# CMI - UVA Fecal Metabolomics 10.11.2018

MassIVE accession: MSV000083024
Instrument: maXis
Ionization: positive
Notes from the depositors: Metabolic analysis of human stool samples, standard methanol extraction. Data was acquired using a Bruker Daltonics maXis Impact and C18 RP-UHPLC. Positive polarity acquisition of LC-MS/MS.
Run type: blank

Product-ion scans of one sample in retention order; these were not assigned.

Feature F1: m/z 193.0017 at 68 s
84.9591 100%; 174.9972 22%; 100.9915 20%; 133.0672 18%; 192.9978 16%; 108.9125 14%; 131.9995 14%; 175.9939 13%; 174.0904 12%; 90.9472 10%

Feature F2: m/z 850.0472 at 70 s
808.0024 100%; 809.0015 16%; 245.9361 14%; 675.9821 12%; 246.9205 9%; 227.9248 7%; 543.9613 7%; 177.9821 6%; 850.0444 6%; 299.9243 6%

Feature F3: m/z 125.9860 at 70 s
84.9585 100%; 84.0433 27%; 102.9697 23%; 99.0022 18%; 112.9699 14%; 88.9312 10%; 81.0336 7%; 80.0500 7%; 110.0596 6%; 84.9804 5%

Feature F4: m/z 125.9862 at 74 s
84.9599 100%; 102.9685 8%; 83.0533 6%; 96.0311 6%; 85.0501 5%; 88.9559 5%; 88.0242 5%; 108.0442 5%; 84.0464 5%; 97.0614 5%

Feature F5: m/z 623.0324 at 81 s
623.0294 100%; 540.0046 81%; 455.9850 65%; 475.9879 45%; 246.9170 43%; 393.9728 42%; 351.9600 41%; 477.9901 40%; 558.0213 39%; 227.9234 36%

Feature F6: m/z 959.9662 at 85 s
957.9922 100%; 922.0179 62%; 713.9454 25%; 229.9252 22%; 431.9551 21%; 234.9211 17%; 720.2617 17%; 525.8979 17%; 250.9095 16%; 346.9697 15%

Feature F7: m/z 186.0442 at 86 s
84.9598 100%; 162.0050 23%; 153.0549 12%; 102.9690 12%; 117.9791 11%; 163.0343 10%; 143.9955 7%; 163.9677 7%; 142.9730 7%; 159.9724 7%

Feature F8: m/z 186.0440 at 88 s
84.9597 100%; 102.9707 37%; 146.9571 20%; 167.1495 20%; 163.0332 20%; 105.0312 13%; 181.0362 13%; 181.9487 13%; 82.0398 11%; 121.1029 11%

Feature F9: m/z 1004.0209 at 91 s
943.9899 100%; 922.0085 35%; 84.9593 14%; 86.9627 12%; 231.1463 12%; 449.7935 11%; 168.0167 10%; 673.9755 10%; 136.0173 9%; 424.4545 9%

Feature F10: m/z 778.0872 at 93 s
693.9886 100%; 449.9665 26%; 182.9747 25%; 317.9288 24%; 296.0380 22%; 188.9768 20%; 625.8475 17%; 647.4547 17%; 177.8472 16%; 159.0590 16%

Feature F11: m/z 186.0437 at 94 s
84.9595 100%; 125.9851 38%; 162.0059 21%; 116.9744 14%; 102.9671 13%; 161.9621 13%; 113.9646 12%; 136.9245 12%; 127.0390 11%; 165.0184 11%

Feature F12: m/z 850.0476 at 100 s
808.0019 100%; 809.0062 16%; 299.9241 12%; 675.9845 11%; 245.9404 9%; 248.9130 9%; 227.9260 8%; 850.0441 8%; 175.9872 8%; 807.9100 5%

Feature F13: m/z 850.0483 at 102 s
808.0004 100%; 808.9982 19%; 675.9781 18%; 563.9714 16%; 245.9352 16%; 227.9263 13%; 543.9636 9%; 212.9148 8%; 319.9283 7%; 155.9837 7%

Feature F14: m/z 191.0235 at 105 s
84.9597 100%; 125.9886 31%; 181.0349 23%; 145.0176 14%; 163.0302 14%; 143.9829 11%; 128.9851 11%; 164.9904 10%; 85.9857 10%; 144.9853 10%

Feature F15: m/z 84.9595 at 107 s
84.9597 100%; 84.0417 26%

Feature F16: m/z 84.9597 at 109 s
84.9592 100%; 82.9785 3%

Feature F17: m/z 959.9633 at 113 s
957.9888 100%; 921.9996 52%; 301.9272 22%; 677.9777 20%; 921.2682 16%; 337.0963 16%; 106.9686 15%; 475.9020 14%; 790.0016 14%; 773.7235 14%

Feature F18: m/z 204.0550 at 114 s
84.9600 100%; 169.0860 14%; 163.0267 12%; 145.0199 12%; 159.0137 11%; 181.0343 10%; 164.0025 10%; 123.0808 10%; 204.0548 9%; 86.9552 8%

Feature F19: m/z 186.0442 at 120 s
84.9599 100%; 102.9698 15%; 125.9829 14%; 95.0851 10%; 144.0016 9%; 99.9487 8%; 108.0420 8%; 120.0165 8%; 125.0952 8%; 84.9378 8%

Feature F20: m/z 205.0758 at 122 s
84.9599 100%; 163.0307 37%; 159.0337 15%; 118.9775 14%; 123.0831 14%; 186.9545 12%; 144.0066 12%; 160.9952 12%; 98.9855 11%; 118.9432 11%

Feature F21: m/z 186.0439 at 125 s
84.9601 100%; 113.9636 12%; 143.9968 11%; 183.0189 10%; 120.9883 9%; 125.9882 8%; 96.9990 8%; 117.9809 8%; 135.0820 7%; 109.0314 7%

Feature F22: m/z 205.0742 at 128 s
84.9596 100%; 163.0240 18%; 136.9567 16%; 163.9425 15%; 141.9280 14%; 162.9679 11%; 167.9094 10%; 151.1496 10%; 130.1712 10%; 102.9457 9%

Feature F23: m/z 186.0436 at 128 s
84.9595 100%; 141.9579 15%; 114.9730 10%; 126.0562 10%; 163.0331 9%; 181.0410 9%; 83.0495 8%; 139.0769 8%; 132.9613 8%; 144.0040 8%

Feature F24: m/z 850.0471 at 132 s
808.0015 100%; 808.9958 14%; 245.9346 11%; 675.9849 9%; 850.0529 7%; 248.9158 7%; 175.9904 6%; 695.9968 5%; 246.9191 5%; 227.9248 5%

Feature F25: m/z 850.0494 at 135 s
808.0038 100%; 809.0054 22%; 245.9333 17%; 675.9717 14%; 451.9589 11%; 850.0497 7%; 227.9273 7%; 175.9885 7%; 228.9094 6%; 543.9609 6%

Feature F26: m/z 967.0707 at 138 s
922.0106 100%; 923.0143 16%; 565.9641 12%; 923.9974 8%; 677.9679 8%; 212.9142 7%; 789.9867 7%; 247.9311 6%; 185.9495 6%; 245.9346 6%

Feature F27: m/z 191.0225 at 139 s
84.9608 100%; 102.9686 33%; 128.9820 29%; 125.9857 26%; 143.9942 25%; 159.0692 16%; 144.9777 16%; 85.9622 15%; 160.0739 15%; 153.0023 14%

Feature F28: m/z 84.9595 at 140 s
84.9598 100%; 84.0822 16%; 84.0443 12%

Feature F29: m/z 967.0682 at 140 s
922.0095 100%; 923.0136 18%; 789.9781 12%; 677.9843 10%; 247.9345 8%; 321.9276 6%; 790.0239 5%; 238.9539 5%; 229.9221 5%; 740.9714 4%

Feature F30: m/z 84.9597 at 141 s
84.9600 100%; 84.0804 38%; 84.0442 3%

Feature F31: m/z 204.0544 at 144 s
84.9597 100%; 153.0684 15%; 141.0907 15%; 163.0289 12%; 144.0660 12%; 181.0380 12%; 114.9513 12%; 161.0527 10%; 109.0607 9%; 95.0839 8%

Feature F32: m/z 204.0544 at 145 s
84.9602 100%; 163.0294 16%; 188.0180 14%; 102.9715 11%; 182.0429 11%; 156.9766 10%; 147.1173 10%; 181.0393 10%; 174.9899 9%; 112.9847 9%

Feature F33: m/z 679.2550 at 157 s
365.1331 100%; 337.1056 86%; 338.1116 27%; 366.1358 23%; 446.3462 21%; 149.0601 19%; 365.0739 17%; 597.9968 17%; 597.9493 17%; 598.8915 16%

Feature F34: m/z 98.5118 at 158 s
87.0036 100%; 90.9481 55%; 96.0113 48%; 76.0179 47%

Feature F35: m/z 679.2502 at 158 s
365.1374 100%; 337.1051 39%; 366.1358 25%; 338.1100 13%; 339.2323 8%; 576.4797 7%; 581.1204 7%; 542.9766 6%; 384.9592 6%; 300.8873 6%

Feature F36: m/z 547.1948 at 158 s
337.1094 100%; 507.4928 28%; 233.0793 24%; 405.1229 18%; 437.9369 16%; 338.1053 15%; 205.8708 14%; 407.0668 13%; 207.9164 12%; 95.0107 12%

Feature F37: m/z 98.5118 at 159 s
87.0034 100%; 88.0260 86%; 94.0263 73%; 85.0243 67%; 96.0107 65%; 91.0130 63%

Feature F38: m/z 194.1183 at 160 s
194.1203 100%; 135.0417 25%; 165.0103 14%; 95.0271 13%; 107.0475 13%; 135.0881 12%; 148.0183 12%; 176.0817 12%; 175.9781 9%; 100.9897 9%

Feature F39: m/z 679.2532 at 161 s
365.1394 100%; 337.1075 44%; 366.1393 16%; 364.9341 11%; 263.7999 10%; 312.9073 9%; 566.7498 9%; 322.9283 8%; 338.1039 8%; 454.9551 8%

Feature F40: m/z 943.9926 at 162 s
944.0056 100%; 670.9273 13%; 431.9644 12%; 533.9642 12%; 276.9905 12%; 600.0131 12%; 649.7764 12%; 377.9352 11%; 549.9695 11%; 434.1680 11%

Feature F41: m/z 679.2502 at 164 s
365.1393 100%; 337.1033 44%; 338.1113 22%; 366.1388 21%; 266.9547 10%; 223.0612 10%; 101.0771 9%; 297.0769 8%; 518.9373 8%; 360.9761 8%

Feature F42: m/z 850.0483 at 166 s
808.0016 100%; 809.0075 26%; 245.9375 16%; 675.9783 13%; 850.0381 11%; 227.9277 8%; 246.9225 7%; 228.9079 6%; 319.9326 6%; 236.9545 5%

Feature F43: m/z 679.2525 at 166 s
365.1388 100%; 337.1060 82%; 338.0994 19%; 366.1380 11%; 365.1036 10%; 129.0114 8%; 363.9258 8%; 399.8964 8%; 591.9952 8%; 471.1555 8%

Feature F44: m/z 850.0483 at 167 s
808.0007 100%; 809.0072 15%; 675.9861 11%; 245.9382 7%; 807.9319 7%; 543.9605 6%; 850.0477 6%; 319.9285 5%; 563.9732 5%; 655.9617 5%

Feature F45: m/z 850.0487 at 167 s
808.0011 100%; 808.9990 16%; 228.9108 13%; 675.9751 10%; 850.0535 10%; 165.9415 9%; 245.9388 8%; 247.9312 6%; 299.9272 6%; 246.9298 6%

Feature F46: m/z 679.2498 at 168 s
365.1353 100%; 337.1046 79%; 338.1050 34%; 366.1328 12%; 240.9317 11%; 263.0060 10%; 400.9448 10%; 350.9323 10%; 396.9672 9%; 522.1669 9%

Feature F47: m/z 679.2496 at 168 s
365.1364 100%; 337.1051 88%; 366.1425 39%; 365.1006 25%; 338.1043 18%; 242.8245 12%; 483.8773 12%; 519.9655 11%; 637.2983 11%; 438.4938 10%

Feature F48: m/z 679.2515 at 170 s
365.1369 100%; 337.1091 54%; 366.1418 23%; 637.5353 12%; 338.1190 9%; 405.0587 7%; 319.9000 6%; 206.1315 6%; 341.9018 5%; 274.9502 5%

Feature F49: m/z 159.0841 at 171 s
159.0848 100%; 131.0541 75%; 81.0689 31%; 93.0223 20%; 95.0117 18%; 76.9998 18%; 114.0966 18%; 97.0694 16%; 122.1108 16%; 95.0857 14%

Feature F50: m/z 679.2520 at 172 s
365.1387 100%; 337.1065 94%; 366.1430 37%; 637.5500 19%; 338.1110 16%; 197.0089 12%; 416.9468 10%; 223.0634 10%; 105.0358 10%; 390.7977 10%

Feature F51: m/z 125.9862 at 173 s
84.9598 100%; 84.0442 27%; 79.0148 15%; 81.0334 13%; 108.0422 9%

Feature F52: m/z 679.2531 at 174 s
365.1372 100%; 337.1051 71%; 338.1120 30%; 366.1426 13%; 637.5289 13%; 597.0421 10%; 586.9066 9%; 463.0039 8%; 237.9534 8%; 390.8255 8%

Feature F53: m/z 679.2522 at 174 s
365.1369 100%; 337.1045 69%; 366.1430 33%; 339.1161 8%; 159.0796 4%; 404.9296 4%; 365.0723 4%; 530.5551 4%; 290.9780 4%; 652.0656 4%

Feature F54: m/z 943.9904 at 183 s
943.9879 100%; 338.1143 11%; 507.5002 10%; 289.9168 8%; 517.9245 8%; 591.6567 8%; 253.0148 8%; 545.0681 8%; 805.5441 7%; 940.9515 7%

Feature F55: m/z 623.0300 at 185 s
623.0312 100%; 331.9517 91%; 477.9868 64%; 245.9369 62%; 413.9722 56%; 393.9709 52%; 246.9216 46%; 227.9242 46%; 558.0036 45%; 269.9369 45%

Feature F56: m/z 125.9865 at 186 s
84.9597 100%; 110.0605 25%; 110.9767 17%; 112.9646 16%; 88.0245 16%; 112.9886 14%

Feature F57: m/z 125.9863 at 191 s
84.9593 100%; 84.0439 16%; 111.0501 9%; 124.0360 9%; 116.0489 9%; 115.0044 8%; 115.0316 8%; 109.1047 8%; 120.9807 7%; 101.0321 6%

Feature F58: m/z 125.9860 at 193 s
84.9583 100%; 84.0428 23%; 116.0026 20%; 110.0651 17%; 75.0102 17%; 108.0440 16%; 84.0799 16%; 92.9856 15%; 106.0283 15%; 93.0205 15%

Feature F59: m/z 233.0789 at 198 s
233.0811 100%; 200.1011 10%; 179.0014 7%; 105.0300 7%; 209.0661 6%; 149.0471 6%; 100.9924 6%; 206.0432 5%; 222.0713 5%; 84.9587 5%

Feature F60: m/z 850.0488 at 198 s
807.9979 100%; 809.0104 26%; 245.9363 19%; 675.9827 18%; 523.9537 15%; 228.9072 13%; 225.9289 11%; 299.9234 9%; 227.9261 9%; 234.9670 9%
